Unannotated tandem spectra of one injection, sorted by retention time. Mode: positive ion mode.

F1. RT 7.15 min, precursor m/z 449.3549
151.074 / 999
191.107 / 466
152.078 / 145
177.091 / 142
205.120 / 136
112.999 / 92
192.110 / 86
169.027 / 56
165.088 / 46
163.109 / 44
123.080 / 43
339.293 / 43
206.122 / 33
150.067 / 32
149.095 / 30
189.091 / 29
109.098 / 25
176.094 / 24
369.299 / 21
166.094 / 21

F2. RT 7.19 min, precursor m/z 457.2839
165.090 / 999
339.226 / 112
121.099 / 88
137.095 / 80
357.225 / 70
149.088 / 62
340.227 / 59
133.094 / 54
321.279 / 52
337.223 / 47
109.097 / 47
191.113 / 44
121.060 / 43
200.149 / 39
271.216 / 39
151.074 / 37
151.111 / 37
439.310 / 37
161.131 / 37
273.229 / 35
229.045 / 35
313.287 / 35

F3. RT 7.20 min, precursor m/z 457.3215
457.327 / 999
165.091 / 495
321.274 / 74
339.219 / 41
137.094 / 38
185.137 / 36
147.116 / 33
137.061 / 32
135.118 / 31
455.339 / 25
438.303 / 25
179.105 / 24
149.131 / 23
149.091 / 23
119.081 / 22
166.095 / 22
437.276 / 21
189.165 / 19
93.071 / 19
239.043 / 19
128.033 / 19
135.079 / 19

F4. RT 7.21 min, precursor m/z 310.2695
292.262 / 999
110.058 / 485
264.268 / 420
293.266 / 236
265.270 / 145
236.204 / 109
208.167 / 84
126.092 / 67
149.138 / 65
210.219 / 60
222.183 / 59
189.085 / 54
109.106 / 53
121.097 / 52
91.053 / 52
97.065 / 51
253.138 / 50

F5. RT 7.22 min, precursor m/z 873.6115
313.273 / 999
183.041 / 936
457.328 / 233
421.266 / 214
314.280 / 135
417.327 / 125
418.337 / 117
155.010 / 115
870.584 / 113
455.316 / 57
127.011 / 55
871.577 / 53
184.046 / 53
869.593 / 50
439.164 / 50
201.050 / 50
422.272 / 48
438.213 / 47
317.182 / 46
437.192 / 44
239.243 / 44
519.284 / 43

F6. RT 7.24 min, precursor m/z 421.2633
137.059 / 999
155.011 / 863
98.983 / 498
138.060 / 420
183.044 / 338
339.220 / 121
419.276 / 117
109.100 / 115
204.114 / 110
139.061 / 103
175.068 / 88
163.071 / 69
357.230 / 62
109.063 / 62
201.158 / 62
189.092 / 61
147.116 / 56
159.117 / 55
156.009 / 55
149.103 / 54
255.210 / 54
361.317 / 53

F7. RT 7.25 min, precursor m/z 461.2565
165.090 / 999
313.274 / 217
444.360 / 202
166.091 / 193
148.996 / 176
149.096 / 131
203.111 / 110
337.269 / 107
137.094 / 100
109.098 / 95
223.033 / 81
177.088 / 77
152.081 / 69
127.011 / 69
205.122 / 66
121.105 / 61
415.215 / 60
204.111 / 59
445.364 / 58
353.265 / 54
163.113 / 51
123.116 / 49

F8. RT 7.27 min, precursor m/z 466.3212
294.316 / 999
312.325 / 229
295.317 / 191
165.090 / 168
155.012 / 61
463.303 / 54
392.290 / 53
313.322 / 38
448.318 / 32
121.102 / 31
149.093 / 30
464.292 / 27
149.131 / 26
393.302 / 25
166.094 / 23
119.088 / 21
177.164 / 20
112.114 / 20

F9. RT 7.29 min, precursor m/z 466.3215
294.315 / 999
312.324 / 256
295.318 / 232
313.328 / 53
155.010 / 48
392.291 / 45
165.090 / 41
448.323 / 27
296.322 / 20

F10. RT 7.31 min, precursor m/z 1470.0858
280.127 / 999
254.114 / 392
427.198 / 358
295.146 / 353
455.191 / 344
155.072 / 310
120.079 / 258
263.104 / 255
938.396 / 194
365.140 / 193
473.195 / 188
205.106 / 181
1244.592 / 168
359.156 / 165
272.125 / 164
1151.562 / 162
659.278 / 157
341.154 / 156
1154.519 / 151
281.129 / 151
267.148 / 147
512.214 / 146

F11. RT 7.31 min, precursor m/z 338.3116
268.299 / 999
338.316 / 329
269.304 / 215
270.304 / 31
268.245 / 25
193.076 / 22

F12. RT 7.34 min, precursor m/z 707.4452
707.456 / 999
181.118 / 36
409.271 / 35
364.291 / 34
269.175 / 33
649.443 / 32
267.152 / 29
195.099 / 27
184.079 / 23
193.161 / 21
554.252 / 21
365.295 / 20
529.382 / 20
163.145 / 18
349.197 / 18

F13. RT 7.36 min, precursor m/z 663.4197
663.429 / 999
605.416 / 56
363.290 / 51
606.431 / 38
622.027 / 33
307.220 / 26
177.131 / 20
315.195 / 19
169.105 / 18
150.103 / 17
367.173 / 17
98.982 / 16
189.004 / 15
339.219 / 15
343.219 / 15
165.088 / 14
277.074 / 14
497.301 / 14
473.317 / 14
485.381 / 14
304.198 / 13
287.138 / 13

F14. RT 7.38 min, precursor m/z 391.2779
137.059 / 999
177.091 / 486
191.106 / 240
165.091 / 229
163.074 / 159
178.094 / 93
138.062 / 79
109.064 / 53
166.096 / 35
205.124 / 33
164.080 / 30
192.110 / 30
161.094 / 29
105.070 / 24
151.074 / 22
139.061 / 21
93.070 / 20

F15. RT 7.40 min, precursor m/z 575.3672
517.375 / 999
518.368 / 383
492.003 / 147
292.193 / 136
291.163 / 123
573.032 / 120
157.033 / 115
165.060 / 115
315.129 / 113
181.082 / 112
573.140 / 108

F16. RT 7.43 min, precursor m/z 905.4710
443.333 / 999
484.350 / 476
444.337 / 458
681.343 / 292
485.358 / 284
486.361 / 142
440.310 / 129
183.040 / 128
682.348 / 127
313.274 / 124
443.240 / 119
445.206 / 102
209.076 / 85
485.286 / 82
165.087 / 80
258.143 / 75
403.226 / 72
847.529 / 70
441.275 / 65
315.275 / 62
487.357 / 62
338.150 / 61

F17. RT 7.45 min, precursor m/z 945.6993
484.351 / 999
485.356 / 793
486.362 / 164
483.340 / 48
321.275 / 32
487.363 / 23
321.249 / 23

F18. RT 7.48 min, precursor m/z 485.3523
485.359 / 999
321.277 / 452
322.278 / 101
483.342 / 15
187.070 / 14
323.282 / 14

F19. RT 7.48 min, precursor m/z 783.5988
485.359 / 999
484.352 / 505
486.363 / 296
321.278 / 49
487.367 / 38
483.343 / 37
184.073 / 21

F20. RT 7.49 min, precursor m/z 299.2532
109.100 / 999
95.084 / 886
107.084 / 643
141.127 / 587
123.116 / 561
105.068 / 395
133.100 / 361
81.067 / 359
91.052 / 252
121.100 / 249
147.116 / 222
93.069 / 220
119.084 / 203
175.147 / 170
183.174 / 155
169.157 / 153
245.227 / 140
79.053 / 136
161.132 / 135
97.101 / 133
253.252 / 114
235.243 / 110

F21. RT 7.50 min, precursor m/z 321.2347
321.238 / 999
217.112 / 71
179.060 / 47
205.072 / 46
219.127 / 44
175.108 / 44
165.091 / 41
236.126 / 37
177.042 / 37
261.096 / 35
217.075 / 34
231.083 / 33
269.136 / 33
109.098 / 32
245.150 / 32
231.130 / 31
221.132 / 31
179.110 / 30
141.130 / 30
235.128 / 29
110.974 / 28
91.054 / 27

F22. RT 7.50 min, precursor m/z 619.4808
321.240 / 999
322.243 / 197
540.006 / 34
323.246 / 20

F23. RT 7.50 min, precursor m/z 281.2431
95.084 / 999
109.101 / 696
107.083 / 637
123.115 / 485
133.101 / 423
81.068 / 398
93.068 / 395
105.068 / 394
91.052 / 385
119.086 / 314
147.114 / 208
135.117 / 194
183.174 / 174
79.054 / 172
121.098 / 148
134.103 / 127
97.098 / 105
137.096 / 103
97.064 / 100
96.088 / 98
109.066 / 87
245.226 / 86

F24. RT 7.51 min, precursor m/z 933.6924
635.455 / 999
636.458 / 375
355.215 / 270
373.226 / 139
637.461 / 74
337.204 / 51
356.218 / 47
374.230 / 27

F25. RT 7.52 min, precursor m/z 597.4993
299.258 / 999
141.126 / 314
253.252 / 256
281.247 / 229
263.236 / 185
300.261 / 183
245.226 / 180
123.115 / 69
111.115 / 57
254.256 / 56
235.242 / 53
109.100 / 52
282.250 / 44
97.100 / 39
264.239 / 38
142.130 / 37
107.084 / 37
179.142 / 36
193.158 / 36
95.084 / 35
133.100 / 35
147.116 / 34

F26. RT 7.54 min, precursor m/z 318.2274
123.115 / 999
231.089 / 967
235.117 / 845
217.109 / 811
237.138 / 677
141.124 / 667
201.108 / 615
219.124 / 595
95.082 / 593
165.092 / 580
263.240 / 498
245.141 / 476
253.252 / 446
189.078 / 441
137.098 / 389
202.121 / 369
220.126 / 369
161.135 / 362
243.086 / 320
197.085 / 312
205.075 / 312
207.091 / 307

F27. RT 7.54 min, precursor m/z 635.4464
355.215 / 999
373.225 / 496
356.218 / 178
337.206 / 165
635.456 / 140
374.230 / 104
338.208 / 50
357.226 / 39
378.232 / 32
321.244 / 28
375.229 / 28

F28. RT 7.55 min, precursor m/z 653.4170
371.188 / 999
373.189 / 529
215.057 / 304
372.192 / 241
375.184 / 189
353.178 / 173
271.085 / 135
189.002 / 133
289.097 / 128
391.196 / 117
355.178 / 108
299.113 / 99
217.053 / 93
374.193 / 84
297.100 / 77
651.427 / 76
284.094 / 69
191.019 / 67
273.076 / 66
291.091 / 60
355.214 / 60
393.193 / 57

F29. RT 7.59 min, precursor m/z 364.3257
294.317 / 999
295.318 / 274
357.238 / 86
280.299 / 84
165.091 / 63
294.277 / 58
149.129 / 55
339.228 / 55
355.209 / 55

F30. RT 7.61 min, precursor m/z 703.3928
703.401 / 999
491.268 / 259
453.211 / 190
492.262 / 64
454.208 / 45
93.066 / 38
184.073 / 36
131.072 / 30
121.101 / 29
444.362 / 29
235.134 / 28
389.275 / 28
493.281 / 27
307.224 / 26
541.344 / 26
277.215 / 26
355.211 / 26
269.177 / 24
109.101 / 24
426.214 / 23
321.240 / 22
195.100 / 22

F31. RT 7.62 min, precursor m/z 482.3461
321.277 / 999
165.090 / 698
322.278 / 110
187.072 / 67
242.165 / 62
186.063 / 58
355.215 / 56
153.095 / 55
137.096 / 53
321.209 / 50
121.096 / 47
257.082 / 46
189.095 / 44
423.261 / 39
299.127 / 35
466.342 / 33
181.095 / 33
273.068 / 33
245.116 / 31
479.299 / 31
373.230 / 30
191.172 / 29

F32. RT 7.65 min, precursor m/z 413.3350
177.091 / 999
151.075 / 456
203.106 / 225
191.103 / 213
413.337 / 113
178.096 / 105
189.089 / 86
95.089 / 76
163.111 / 69
231.137 / 63
343.219 / 57
157.104 / 51
209.078 / 50
189.133 / 47
223.091 / 46
109.096 / 44
84.078 / 42
149.098 / 42
355.215 / 40
188.076 / 39
121.067 / 39
135.083 / 39

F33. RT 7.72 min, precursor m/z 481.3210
165.091 / 999
321.280 / 240
317.245 / 121
166.092 / 93
205.118 / 62
191.107 / 39
109.096 / 29
335.260 / 29
85.026 / 27
149.100 / 27
206.129 / 26
227.191 / 26
367.238 / 22
123.027 / 21
189.158 / 21
255.178 / 21
479.355 / 21
161.054 / 21

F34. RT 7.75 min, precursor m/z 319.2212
165.090 / 999
137.094 / 195
166.096 / 100
205.125 / 62
95.084 / 61
167.143 / 51
123.081 / 38
215.171 / 34

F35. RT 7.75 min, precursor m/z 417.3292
137.058 / 999
165.088 / 152
191.105 / 113
177.087 / 99
109.063 / 47
138.061 / 47
188.996 / 37
119.085 / 35
189.087 / 32
205.124 / 31
187.117 / 30
178.092 / 29
197.062 / 29
357.150 / 28
151.077 / 27
175.078 / 27
163.105 / 26
109.102 / 26
329.198 / 26
119.967 / 25
99.083 / 24
342.274 / 24

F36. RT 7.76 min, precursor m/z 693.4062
307.226 / 999
513.358 / 557
281.176 / 480
207.137 / 290
691.405 / 268
171.114 / 221
308.231 / 218
147.116 / 213
514.360 / 178
189.127 / 162
93.067 / 104
233.188 / 101
121.099 / 96
282.178 / 95
161.131 / 89
184.072 / 80
215.178 / 78
133.098 / 78
413.178 / 62
107.083 / 55
105.071 / 53
519.290 / 53

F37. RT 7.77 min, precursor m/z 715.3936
715.403 / 999
491.262 / 258
465.215 / 96
492.267 / 59
247.129 / 35
466.220 / 34
243.083 / 30
121.101 / 23
307.226 / 22
553.351 / 17
493.263 / 13
281.105 / 13
107.084 / 13
145.047 / 12
281.171 / 10
554.344 / 9
303.158 / 9
135.117 / 8
111.078 / 8
469.279 / 8
263.093 / 7
299.115 / 7

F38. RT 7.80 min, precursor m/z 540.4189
340.320 / 999
283.262 / 499
341.321 / 321
102.089 / 183
284.266 / 159
540.426 / 126
366.333 / 114
123.115 / 112
256.261 / 53
342.326 / 45
124.124 / 40
128.106 / 29
333.180 / 28
127.039 / 26
219.041 / 24
366.233 / 24

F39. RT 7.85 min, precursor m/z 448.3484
191.106 / 999
164.082 / 343
189.092 / 173
151.076 / 153
192.110 / 136
152.081 / 88
430.342 / 73
203.104 / 62
163.109 / 50
165.091 / 44
190.097 / 42
217.122 / 40
412.331 / 33
135.083 / 32
177.087 / 27
163.069 / 25
176.081 / 24
431.352 / 24
175.071 / 21

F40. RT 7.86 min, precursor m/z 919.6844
471.344 / 999
472.349 / 277
470.336 / 222
473.350 / 41
321.278 / 22

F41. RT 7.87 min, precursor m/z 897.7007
431.353 / 999
151.075 / 327
432.354 / 298
413.342 / 151
221.117 / 109
191.105 / 97
205.123 / 77
203.107 / 46
177.090 / 43
217.120 / 41
433.360 / 36
414.336 / 32
231.136 / 31
165.089 / 27
471.341 / 21

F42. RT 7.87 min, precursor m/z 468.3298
151.075 / 999
321.278 / 330
191.106 / 160
177.092 / 143
221.118 / 109
243.057 / 98
152.078 / 91
217.122 / 86
225.043 / 74
111.114 / 73
205.124 / 72
414.345 / 64
451.313 / 63
187.107 / 61
244.159 / 60
432.352 / 60
136.086 / 59
173.054 / 55
173.104 / 52
207.034 / 51
213.085 / 51
322.284 / 51

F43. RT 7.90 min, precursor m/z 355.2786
263.241 / 999
93.068 / 948
95.085 / 910
119.083 / 806
123.116 / 674
107.085 / 658
109.101 / 644
105.070 / 639
161.132 / 623
149.131 / 612
353.340 / 604
245.222 / 510
91.050 / 419
133.104 / 408
121.101 / 373
81.069 / 368
283.317 / 344
337.216 / 336
151.111 / 317
181.161 / 285
79.051 / 279
151.153 / 247

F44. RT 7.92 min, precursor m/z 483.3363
483.344 / 999
319.261 / 586
481.358 / 181
320.264 / 136
321.273 / 48
217.123 / 46
307.151 / 40
337.200 / 40
397.272 / 39
321.227 / 36
128.060 / 34
166.092 / 33
373.258 / 29
247.089 / 29

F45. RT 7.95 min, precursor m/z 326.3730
326.378 / 999
186.221 / 383
184.202 / 92
123.117 / 46
249.861 / 41
275.083 / 38
121.100 / 37
128.068 / 37

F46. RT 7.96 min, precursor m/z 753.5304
592.436 / 999
593.440 / 442
610.447 / 237
717.525 / 103
425.335 / 70
608.419 / 70
611.444 / 70
718.511 / 55
593.368 / 54
179.036 / 53
367.269 / 47
203.106 / 47
330.171 / 45
155.071 / 44
594.438 / 44
626.454 / 44
165.091 / 43
328.159 / 43
151.076 / 43
734.531 / 42
608.385 / 37
751.536 / 37

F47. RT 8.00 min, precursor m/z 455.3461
173.108 / 999
201.162 / 573
135.115 / 231
191.177 / 228
187.147 / 215
173.132 / 135
161.130 / 134
203.178 / 126
189.161 / 113
137.057 / 105
229.192 / 97
175.146 / 97
131.087 / 96
202.169 / 84
163.145 / 83
437.343 / 82
151.071 / 79
121.059 / 77
119.082 / 76
247.171 / 74
133.096 / 67
287.203 / 66

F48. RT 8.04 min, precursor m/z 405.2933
151.074 / 999
191.106 / 175
152.078 / 105
123.079 / 55
177.090 / 38
205.123 / 35

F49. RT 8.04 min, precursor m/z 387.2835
191.106 / 999
151.074 / 571
205.121 / 380
177.091 / 305
192.110 / 276
163.112 / 181
175.109 / 153
173.096 / 122
159.080 / 91
189.127 / 90
165.091 / 86
107.085 / 74
324.322 / 74
327.161 / 67
219.136 / 62
111.047 / 61
135.081 / 61
175.073 / 59
161.089 / 57
145.100 / 53
163.073 / 51
135.119 / 44

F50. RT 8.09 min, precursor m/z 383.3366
383.341 / 999
173.104 / 102
161.099 / 59
135.045 / 45
160.098 / 44
187.147 / 44
366.342 / 42
283.164 / 42
84.074 / 41
381.321 / 39
365.320 / 39
86.096 / 37
165.094 / 36
252.098 / 35
136.085 / 34
154.122 / 34
361.238 / 33
149.133 / 32
159.118 / 32
303.166 / 32

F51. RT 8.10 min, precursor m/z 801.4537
491.264 / 999
799.453 / 586
492.272 / 453
551.277 / 444
333.200 / 436
227.115 / 277
334.211 / 257
715.393 / 248
499.309 / 231
520.244 / 228
484.321 / 225
219.038 / 222
353.150 / 222

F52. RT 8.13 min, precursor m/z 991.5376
691.491 / 999
681.349 / 901
471.339 / 500
335.266 / 478
484.347 / 478
818.577 / 467
367.136 / 434
558.348 / 423

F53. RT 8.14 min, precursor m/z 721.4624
721.471 / 999
557.390 / 82
663.465 / 80
189.116 / 69
307.232 / 62
137.058 / 57
365.128 / 57
287.122 / 48
109.023 / 45
335.250 / 45
183.037 / 45
308.295 / 44
174.133 / 44
366.141 / 44
465.329 / 44

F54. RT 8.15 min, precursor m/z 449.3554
151.074 / 999
191.106 / 659
177.091 / 482
205.121 / 382
165.090 / 297
189.087 / 136
192.108 / 129
152.079 / 85
164.079 / 65
203.104 / 62
219.140 / 56
206.125 / 51
135.078 / 49
221.118 / 48
123.079 / 46
173.097 / 43
217.122 / 38
147.114 / 35
166.091 / 31
95.083 / 29
137.094 / 26
178.089 / 25

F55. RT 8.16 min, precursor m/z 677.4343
184.072 / 999
619.449 / 563
133.103 / 272
321.243 / 237
339.247 / 215
232.095 / 207
332.301 / 207

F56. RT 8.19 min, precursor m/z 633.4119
633.417 / 999
575.420 / 123
335.201 / 109
147.079 / 64
333.152 / 50
221.151 / 50
631.449 / 44
317.177 / 39
175.113 / 34
224.866 / 34
291.132 / 33
273.100 / 31
107.086 / 29
119.085 / 28
91.048 / 28
163.124 / 27
261.106 / 26
337.192 / 26
569.244 / 26

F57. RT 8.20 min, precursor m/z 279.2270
95.084 / 999
109.099 / 491
105.068 / 183
91.052 / 177
81.070 / 173
93.068 / 162
121.099 / 155
123.119 / 145
149.022 / 139
149.136 / 133
161.132 / 133
135.117 / 111
147.115 / 104
110.103 / 96
133.100 / 96
145.099 / 87
106.071 / 85
149.092 / 80
279.224 / 76
163.143 / 70
131.078 / 68
159.118 / 60

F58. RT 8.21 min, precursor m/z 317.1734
317.177 / 999
146.997 / 138
187.111 / 104
165.007 / 100
95.084 / 72
245.107 / 59
261.216 / 57
189.042 / 53
175.065 / 47
297.153 / 47
253.116 / 47
128.988 / 44
218.868 / 43
187.028 / 41
246.103 / 41
123.043 / 40
213.073 / 39
154.028 / 38
289.193 / 38
292.128 / 38
77.041 / 36
283.124 / 36

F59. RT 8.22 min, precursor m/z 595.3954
335.189 / 999
317.178 / 902
318.183 / 177
336.192 / 163
358.207 / 42
337.192 / 21

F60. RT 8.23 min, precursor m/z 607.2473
607.255 / 999
547.235 / 281
579.257 / 201
519.238 / 161
580.260 / 83
548.243 / 77
332.140 / 68
333.151 / 67
520.234 / 52
331.158 / 43
474.206 / 37
473.190 / 34
289.093 / 33
264.079 / 33
446.207 / 32
328.145 / 32
580.302 / 29
310.107 / 29
579.188 / 29
605.410 / 28
475.211 / 24
293.102 / 23

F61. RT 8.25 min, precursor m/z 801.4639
491.262 / 999
333.200 / 424
492.266 / 343
551.282 / 337
519.277 / 224
471.343 / 186
523.245 / 157
567.300 / 157
520.271 / 155
493.269 / 144
483.348 / 143
121.100 / 141
343.222 / 130
798.444 / 125
428.205 / 120
209.079 / 114
645.290 / 112
334.201 / 111
97.028 / 109
799.441 / 109
413.301 / 108
93.069 / 106

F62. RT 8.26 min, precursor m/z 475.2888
251.047 / 999
307.109 / 877
363.174 / 479
252.049 / 120
308.112 / 110
364.173 / 100
147.118 / 49
165.090 / 44
419.237 / 32
173.136 / 31
105.070 / 28
205.124 / 20
317.188 / 20

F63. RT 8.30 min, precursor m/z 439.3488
203.178 / 999
189.162 / 828
191.178 / 500
149.131 / 362
147.116 / 327
205.193 / 312
175.147 / 269
217.196 / 262
201.165 / 247
133.100 / 236
163.147 / 223
135.117 / 210
119.084 / 206
215.178 / 192
231.209 / 170
437.199 / 169
109.100 / 156
187.143 / 156
95.082 / 150
283.242 / 145
204.181 / 140
177.163 / 134

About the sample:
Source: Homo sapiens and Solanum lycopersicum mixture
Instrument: maXis
Preparation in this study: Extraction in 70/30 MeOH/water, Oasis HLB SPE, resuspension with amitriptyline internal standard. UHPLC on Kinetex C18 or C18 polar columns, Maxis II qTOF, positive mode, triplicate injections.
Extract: 70/30 methanol/water, SPE Oasis HLB
Material: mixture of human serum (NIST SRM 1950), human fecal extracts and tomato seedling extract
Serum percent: 0
Study: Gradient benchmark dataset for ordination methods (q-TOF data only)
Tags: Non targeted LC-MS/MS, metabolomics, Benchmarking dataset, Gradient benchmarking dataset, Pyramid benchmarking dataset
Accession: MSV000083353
